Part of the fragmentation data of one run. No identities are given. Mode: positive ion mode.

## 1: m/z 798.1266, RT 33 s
140.0492; 4 | 160.0764; 100 | 161.0774; 13 | 177.1025; 79 | 178.1040; 14 | 622.0291; 6

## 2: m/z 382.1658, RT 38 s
84.9602; 5 | 138.0226; 6 | 156.0330; 9 | 174.0455; 8 | 184.0284; 78 | 185.0320; 7 | 202.0387; 100 | 203.0413; 7 | 220.0490; 30 | 283.0963; 15

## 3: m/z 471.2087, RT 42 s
132.0664; 17 | 166.0490; 5 | 195.0772; 72 | 223.0715; 100 | 224.0752; 15 | 294.1466; 13 | 322.1433; 6

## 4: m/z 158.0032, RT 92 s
91.0530; 5 | 103.0578; 5 | 115.0550; 19 | 116.0476; 4 | 117.0687; 25 | 127.0560; 6 | 143.0737; 41 | 144.0813; 100 | 145.0652; 5 | 155.0604; 14

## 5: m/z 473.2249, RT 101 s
116.0712; 11 | 167.0825; 4 | 195.0758; 61 | 196.0812; 4 | 213.0862; 8 | 223.0714; 100 | 224.0742; 6 | 232.1405; 3 | 294.1461; 8 | 322.1378; 6

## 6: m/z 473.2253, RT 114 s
116.0697; 11 | 195.0754; 53 | 196.0819; 5 | 223.0720; 100 | 224.0737; 10 | 233.1454; 6 | 294.1443; 13 | 295.1458; 6 | 322.1361; 7

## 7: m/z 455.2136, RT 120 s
116.0710; 5 | 122.0615; 3 | 195.0757; 58 | 196.0776; 7 | 223.0719; 100 | 224.0730; 8 | 232.1456; 3 | 294.1456; 10 | 295.1483; 4 | 322.1462; 6

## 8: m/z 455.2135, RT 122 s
116.0712; 10 | 161.0710; 6 | 195.0771; 63 | 196.0787; 5 | 213.0864; 2 | 223.0711; 100 | 224.0732; 12 | 294.1474; 4 | 295.1460; 3 | 322.1393; 3

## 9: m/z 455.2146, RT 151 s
116.0703; 13 | 122.0610; 6 | 166.0493; 3 | 195.0766; 63 | 196.0795; 6 | 223.0712; 100 | 224.0750; 14 | 260.1374; 2 | 294.1471; 8 | 322.1391; 6

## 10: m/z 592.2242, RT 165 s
137.0590; 32 | 138.0607; 7 | 164.0558; 15 | 177.0529; 7 | 179.0702; 100 | 180.0709; 16 | 293.1021; 5 | 309.0991; 4 | 311.1121; 18 | 443.1627; 4

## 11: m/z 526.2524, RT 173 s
116.0696; 18 | 120.0450; 13 | 237.0833; 14 | 266.1156; 49 | 294.1074; 100 | 295.1113; 13 | 310.1043; 11 | 314.1695; 19 | 365.1851; 38 | 393.1753; 30

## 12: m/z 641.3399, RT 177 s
127.0864; 9 | 206.1173; 22 | 217.1528; 15 | 233.1295; 9 | 234.1154; 10 | 235.1434; 19 | 244.0967; 15 | 261.1243; 100 | 262.1266; 18 | 360.1893; 23

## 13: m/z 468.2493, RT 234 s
110.0711; 8 | 285.1594; 22 | 286.1604; 6 | 304.2039; 6 | 343.1674; 24 | 344.1725; 100 | 345.1760; 28 | 465.2691; 10 | 466.2783; 9 | 468.2467; 14

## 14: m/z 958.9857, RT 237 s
228.1351; 14 | 229.1188; 9 | 246.1454; 14 | 262.1175; 9 | 295.1414; 9 | 313.1526; 12 | 333.1788; 9 | 430.2299; 100 | 431.2309; 21 | 543.3101; 11

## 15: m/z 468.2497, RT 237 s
110.0719; 11 | 120.0808; 10 | 270.1366; 6 | 271.1369; 7 | 285.1610; 16 | 286.1578; 5 | 343.1665; 21 | 344.1719; 100 | 345.1789; 22

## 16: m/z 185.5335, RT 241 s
118.0424; 8 | 119.0168; 7 | 137.0234; 8 | 147.0098; 25 | 152.0638; 22 | 156.0161; 24 | 165.0195; 48 | 174.0265; 100 | 181.0649; 26 | 183.0307; 20

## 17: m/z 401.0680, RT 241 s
199.0754; 9 | 255.0658; 100 | 256.0690; 21 | 274.0388; 39 | 283.0431; 26 | 293.0114; 27 | 311.0225; 25 | 312.0306; 6 | 329.0339; 44 | 330.0337; 10

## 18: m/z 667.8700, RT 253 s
70.0661; 13 | 169.1339; 12 | 183.1506; 14 | 229.1544; 100 | 230.1564; 9 | 425.2781; 6 | 549.3217; 9 | 549.8234; 8 | 566.2119; 6 | 622.0256; 28

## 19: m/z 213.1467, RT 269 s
136.0200; 27 | 145.0225; 68 | 155.0070; 56 | 159.0192; 52 | 164.0089; 28 | 168.0257; 46 | 173.0203; 80 | 179.0480; 30 | 182.0242; 100 | 191.0270; 44

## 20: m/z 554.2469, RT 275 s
484.2481; 2 | 500.2157; 2 | 501.2174; 2 | 502.2664; 2 | 518.2189; 2 | 536.2344; 12 | 537.2433; 3 | 538.2717; 2 | 554.2467; 100

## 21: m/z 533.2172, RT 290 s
142.9386; 100 | 144.9378; 6 | 160.9517; 7 | 355.2610; 7 | 413.2690; 21 | 414.2694; 10 | 417.2378; 9 | 418.2345; 4 | 435.2536; 7 | 533.2122; 19

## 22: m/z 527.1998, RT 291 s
393.2107; 57 | 394.2146; 16 | 411.2196; 100 | 412.2271; 18 | 429.2328; 46 | 430.2357; 15 | 447.2466; 23 | 465.2538; 12 | 491.1703; 13 | 527.1981; 53

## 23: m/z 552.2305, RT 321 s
395.2270; 73 | 413.2381; 99 | 431.2483; 41 | 493.1937; 83 | 494.1947; 27 | 511.2057; 100 | 512.2089; 26 | 529.2150; 94 | 530.2184; 28 | 547.2238; 31

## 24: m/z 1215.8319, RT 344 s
435.2504; 9 | 819.5081; 27 | 820.5124; 28 | 821.5237; 100 | 822.5272; 52 | 823.5366; 45 | 824.5417; 18 | 825.5306; 11 | 826.5293; 5 | 827.5406; 4

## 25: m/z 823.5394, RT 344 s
429.2395; 20 | 435.2481; 48 | 447.2441; 12 | 465.2539; 21 | 624.3729; 19 | 624.8707; 14 | 805.5212; 18 | 820.5078; 12 | 821.5211; 100 | 823.5358; 45

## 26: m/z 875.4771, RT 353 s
875.2365; 1 | 875.3410; 1 | 875.4757; 100 | 875.7244; 1

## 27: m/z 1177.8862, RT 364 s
339.2690; 8 | 357.2797; 100 | 358.2830; 35 | 359.2859; 4 | 375.2899; 24 | 376.2932; 6 | 393.3002; 3 | 767.5820; 4 | 785.5928; 19 | 786.5961; 10

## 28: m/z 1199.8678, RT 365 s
357.2791; 2 | 413.2668; 7 | 415.2826; 100 | 416.2862; 26 | 417.2892; 4 | 433.2933; 14 | 434.2964; 4 | 807.5747; 19 | 808.5784; 10 | 809.5820; 3

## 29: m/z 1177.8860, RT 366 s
339.2691; 6 | 357.2796; 100 | 358.2827; 26 | 359.2859; 3 | 375.2897; 17 | 376.2935; 5 | 393.3008; 2 | 767.5826; 3 | 785.5925; 12 | 786.5963; 7

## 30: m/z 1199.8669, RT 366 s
413.2666; 31 | 414.2705; 8 | 415.2825; 100 | 416.2861; 25 | 417.2886; 3 | 433.2930; 14 | 434.2968; 4 | 807.5745; 16 | 808.5775; 8 | 809.5813; 2

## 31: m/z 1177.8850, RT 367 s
339.2694; 6 | 355.2648; 4 | 357.2794; 100 | 358.2824; 24 | 359.2856; 4 | 373.2749; 6 | 375.2894; 16 | 376.2923; 4 | 785.5927; 8 | 786.5969; 4

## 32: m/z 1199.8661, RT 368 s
413.2678; 84 | 414.2727; 23 | 415.2817; 100 | 416.2059; 3 | 416.2861; 33 | 417.2958; 4 | 433.2924; 13 | 434.2971; 7 | 807.5786; 18 | 808.5773; 6

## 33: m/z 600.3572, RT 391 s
498.3640; 2 | 559.3320; 32 | 560.3328; 11 | 561.3282; 2 | 577.3413; 100 | 578.3465; 35 | 579.3448; 6 | 595.3546; 37 | 596.3569; 14 | 597.3528; 5

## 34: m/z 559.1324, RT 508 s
225.0590; 4 | 226.0476; 3 | 287.0075; 4 | 301.0587; 4 | 301.2097; 3 | 355.0705; 3 | 356.0742; 4 | 357.0681; 6 | 359.0703; 3 | 559.1299; 100

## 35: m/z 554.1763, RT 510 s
223.0627; 58 | 225.0447; 48 | 266.9983; 22 | 285.0095; 46 | 299.0624; 59 | 355.0706; 100 | 356.0683; 23 | 550.6272; 37 | 551.6331; 82 | 552.6389; 32

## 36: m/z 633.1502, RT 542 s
223.0623; 7 | 224.0646; 4 | 225.0605; 5 | 287.0073; 4 | 301.0615; 4 | 355.0695; 5 | 356.0713; 6 | 357.0674; 11 | 358.0665; 3 | 633.1486; 100

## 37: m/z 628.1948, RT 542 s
223.0648; 43 | 225.0436; 18 | 281.0505; 13 | 285.0110; 32 | 299.0617; 38 | 355.0699; 100 | 356.0710; 36 | 357.0680; 18 | 359.0285; 18 | 371.1017; 17

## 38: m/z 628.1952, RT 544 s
223.0639; 55 | 225.0443; 27 | 281.0509; 17 | 285.0087; 36 | 299.0618; 43 | 355.0706; 100 | 356.0717; 33 | 357.0663; 16 | 359.0296; 26 | 371.1003; 23

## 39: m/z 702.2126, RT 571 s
223.0629; 39 | 285.0096; 24 | 299.0619; 36 | 341.0197; 18 | 355.0694; 100 | 356.0703; 34 | 357.0672; 19 | 359.0298; 32 | 371.1008; 21 | 429.0880; 24

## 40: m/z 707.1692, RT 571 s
223.0625; 4 | 225.0604; 3 | 299.0644; 3 | 301.0609; 3 | 355.0677; 3 | 356.0681; 5 | 357.0678; 7 | 361.0261; 3 | 431.0863; 3 | 707.1694; 100

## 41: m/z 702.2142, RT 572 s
223.0645; 42 | 281.0520; 16 | 299.0615; 32 | 341.0179; 18 | 355.0695; 100 | 356.0704; 36 | 357.0695; 22 | 359.0284; 30 | 371.1013; 27 | 429.0883; 20

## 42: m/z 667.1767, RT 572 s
149.0436; 21 | 221.0841; 29 | 225.0420; 28 | 239.0939; 29 | 311.2963; 88 | 341.0176; 57 | 355.0699; 40 | 359.0282; 100 | 361.0260; 35 | 429.0865; 33

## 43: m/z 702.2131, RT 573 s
223.0639; 54 | 285.0094; 23 | 297.0800; 15 | 299.0648; 49 | 341.0179; 20 | 355.0691; 100 | 356.0699; 44 | 359.0303; 35 | 371.1018; 26 | 429.0860; 22

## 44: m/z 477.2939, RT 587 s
147.1161; 12 | 177.0069; 7 | 253.0424; 100 | 254.0460; 20 | 271.0544; 12 | 309.1048; 67 | 310.1071; 15 | 327.1110; 5 | 365.1666; 33 | 366.1689; 10

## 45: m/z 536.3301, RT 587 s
253.0432; 41 | 281.2942; 18 | 282.2801; 100 | 283.2844; 20 | 299.3047; 21 | 309.1052; 64 | 365.1676; 69 | 366.1698; 19 | 421.2323; 16 | 499.2736; 28

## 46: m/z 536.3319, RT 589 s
253.0430; 11 | 281.2988; 19 | 282.2791; 100 | 283.2814; 15 | 284.2951; 5 | 299.3047; 16 | 309.1047; 19 | 365.1672; 21 | 421.2336; 5 | 499.2766; 10

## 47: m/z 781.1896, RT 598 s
223.0648; 7 | 299.0629; 7 | 301.0612; 4 | 355.0703; 18 | 356.0716; 11 | 357.0684; 15 | 358.0692; 4 | 361.0269; 3 | 431.0875; 5 | 781.1860; 100

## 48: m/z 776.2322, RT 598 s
223.0643; 34 | 281.0496; 17 | 285.0101; 16 | 299.0617; 38 | 355.0701; 100 | 356.0703; 30 | 357.0686; 23 | 359.0271; 29 | 371.1012; 35 | 429.0872; 23

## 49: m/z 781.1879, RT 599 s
149.0453; 6 | 223.0643; 7 | 299.0658; 8 | 300.0637; 7 | 355.0713; 18 | 356.0709; 12 | 357.0667; 15 | 360.0286; 6 | 361.0266; 6 | 781.1860; 100

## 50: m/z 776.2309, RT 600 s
223.0635; 31 | 281.0509; 19 | 285.0107; 20 | 299.0626; 38 | 355.0699; 100 | 356.0711; 38 | 357.0683; 19 | 359.0294; 32 | 371.1018; 33 | 429.0869; 25

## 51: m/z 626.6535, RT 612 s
190.9032; 11 | 223.0646; 7 | 394.9733; 7 | 477.9844; 6 | 540.0139; 6 | 541.0134; 10 | 559.0220; 12 | 623.0331; 100 | 624.0340; 75 | 625.0339; 9

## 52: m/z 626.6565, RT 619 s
190.9013; 13 | 332.9379; 10 | 477.9904; 9 | 540.0139; 9 | 541.0118; 18 | 542.0113; 11 | 559.0232; 11 | 623.0362; 100 | 624.0317; 76 | 625.0352; 18

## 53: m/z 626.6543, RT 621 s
190.9027; 15 | 478.0004; 6 | 541.0087; 18 | 559.0169; 5 | 622.9721; 8 | 623.0311; 100 | 623.3360; 5 | 624.0338; 76 | 625.0335; 10

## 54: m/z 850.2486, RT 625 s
223.0656; 16 | 285.0107; 13 | 299.0616; 26 | 355.0702; 100 | 356.0711; 33 | 357.0672; 19 | 359.0289; 22 | 371.1017; 38 | 372.1016; 16 | 429.0894; 22

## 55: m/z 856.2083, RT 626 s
299.0628; 9 | 355.0720; 34 | 356.0703; 27 | 357.0659; 26 | 358.0728; 10 | 359.0296; 8 | 360.0306; 9 | 361.0281; 9 | 373.0990; 13 | 856.2064; 100

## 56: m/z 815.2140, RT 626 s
149.0454; 22 | 221.0843; 37 | 239.0946; 43 | 281.0519; 29 | 285.0117; 19 | 299.0611; 65 | 355.0718; 100 | 356.0709; 38 | 357.0669; 19 | 359.0326; 19

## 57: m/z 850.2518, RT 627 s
223.0640; 20 | 285.0104; 14 | 299.0618; 28 | 341.0169; 14 | 355.0706; 100 | 356.0710; 40 | 357.0677; 20 | 359.0278; 30 | 371.1003; 37 | 429.0889; 26

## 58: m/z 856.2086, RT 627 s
285.0101; 10 | 299.0620; 11 | 301.0586; 12 | 355.0692; 31 | 356.0723; 24 | 357.0722; 25 | 358.0685; 12 | 359.0233; 8 | 373.0970; 8 | 856.2049; 100

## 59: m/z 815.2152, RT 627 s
149.0456; 20 | 239.0965; 28 | 281.0500; 17 | 285.0094; 34 | 299.0631; 42 | 355.0694; 100 | 356.0710; 28 | 357.0691; 24 | 359.0326; 18 | 415.0385; 17

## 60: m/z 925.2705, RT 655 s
223.0617; 20 | 299.0625; 22 | 355.0705; 100 | 356.0699; 32 | 357.0688; 21 | 359.0276; 25 | 371.1022; 39 | 372.1004; 20 | 429.0887; 34 | 445.1165; 16

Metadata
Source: Acinonyx jubatus
MS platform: maXis
Material: feces
Extract: 50% methanol
Treatment: diet transition phase 2
Method: C18 UHPLC, maXis Q-TOF, positive mode
Data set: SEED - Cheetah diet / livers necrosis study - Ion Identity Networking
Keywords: cheetah, liver, diet, food, fecal
